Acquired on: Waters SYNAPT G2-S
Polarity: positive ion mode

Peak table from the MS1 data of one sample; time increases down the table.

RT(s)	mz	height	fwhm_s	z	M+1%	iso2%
8	218.925	5.0e2	8	-	-	-
15	213.118	9.7e1	14	-	-	-
17	197.124	2.5e2	9	-	-	-
18	249.882	1.8e2	6	-	-	-
19	177.941	2.8e2	9	-	-	-
19	219.053	2.0e2	10	-	-	-
19	173.073	9.4e1	12	-	-	-
21	182.025	1.3e2	21	-	-	-
22	135.985	2.3e2	16	-	-	-
22	281.101	1.7e2	11	-	-	-
23	143.951	2.3e2	15	-	-	-
23	194.949	1.4e2	13	-	-	-
24	156.036	4.3e2	10	-	-	-
24	222.956	3.0e2	17	-	-	-
24	307.860	2.3e2	12	-	-	-
24	257.877	1.6e2	12	-	-	-
25	154.978	3.2e2	8	-	-	-
25	115.957	2.6e2	12	-	-	-
25	285.239	2.0e2	15	-	-	-
25	246.862	2.0e2	19	-	-	-
25	217.857	1.8e2	19	-	-	-
25	282.900	7.2e1	14	-	-	-
28	127.971	4.0e2	15	-	-	-
28	177.123	2.8e2	10	-	-	-
28	279.865	2.4e2	10	-	-	-
28	188.932	2.3e2	11	-	-	-
28	317.049	1.5e2	11	-	-	-
29	192.142	3.0e2	8	-	-	-
29	199.178	1.7e2	15	-	-	-
29	150.088	1.2e2	10	-	-	-
29	136.916	8.8e1	11	-	-	-
31	125.980	4.2e2	26	-	-	-
31	261.909	2.1e2	9	-	-	-
31	114.955	1.7e2	27	-	-	-
31	191.913	1.4e2	19	-	-	-
32	95.966	3.8e2	7	-	-	-
32	97.954	2.5e2	12	-	-	-
32	275.889	1.8e2	10	-	-	-
32	89.063	1.8e2	5	-	-	-
33	135.074	2.2e2	22	-	-	-
33	226.894	9.6e1	11	-	-	-
34	114.958	3.4e2	26	-	-	-
34	193.915	1.9e2	19	-	-	-
34	285.295	1.6e2	14	-	-	-
35	171.144	4.3e2	15	-	-	-
35	140.997	3.2e2	8	-	-	-
35	145.029	3.2e2	15	-	-	-
35	138.957	2.2e2	24	-	-	-
35	429.244	1.4e2	11	-	-	-
37	142.960	4.5e2	9	-	-	-
37	172.127	2.0e2	12	-	-	-
37	218.927	1.9e2	9	-	-	-
37	219.054	1.3e2	15	-	-	-
37	182.131	1.1e2	9	-	-	-
37	185.884	1.0e2	11	-	-	-
38	184.881	3.1e2	15	-	-	-
38	188.123	1.6e2	12	-	-	-
38	179.057	1.3e2	14	-	-	-
38	112.965	8.6e1	12	-	-	-
41	209.977	1.7e2	15	-	-	-
41	179.061	1.0e2	15	-	-	-
42	182.957	3.6e2	25	-	-	-
42	241.882	3.3e2	21	-	-	-
42	246.857	3.2e2	16	-	-	-
42	174.143	3.0e2	9	-	-	-
42	199.146	2.1e2	19	-	-	-
42	275.886	2.0e2	19	-	-	-
42	309.936	1.8e2	12	-	-	-
42	98.980	1.3e2	8	-	-	-
42	86.947	1.3e2	16	-	-	-
43	138.966	2.2e2	14	-	-	-
43	229.856	1.1e2	12	-	-	-
44	101.932	2.2e2	9	-	-	-
44	280.868	1.6e2	16	-	-	-
46	223.904	3.7e2	24	-	-	-
46	138.962	2.3e2	18	-	-	-
46	204.960	1.2e2	9	-	-	-
46	111.085	1.1e2	14	-	-	-
46	194.935	9.5e1	11	-	-	-
47	284.236	4.8e2	26	-	-	-
47	246.861	2.6e2	10	-	-	-
47	103.948	1.4e2	17	-	-	-
47	157.997	1.3e2	17	-	-	-
47	110.002	1.1e2	12	-	-	-
48	142.953	2.6e2	11	-	-	-
48	166.953	1.4e2	21	-	-	-
48	247.895	1.4e2	12	-	-	-
48	197.908	1.2e2	12	-	-	-
48	293.105	7.2e1	16	-	-	-
49	141.977	4.3e2	29	-	-	-
49	114.963	3.6e2	14	-	-	-
49	156.954	9.4e1	10	-	-	-
50	184.878	2.4e2	12	-	-	-
50	174.123	1.4e2	16	-	-	-
50	272.879	1.4e2	10	-	-	-
53	222.124	1.2e2	19	-	-	-
53	146.974	7.3e1	9	-	-	-
56	166.955	2.0e2	29	-	-	-
56	133.921	1.8e2	21	-	-	-
56	138.957	1.6e2	15	-	-	-
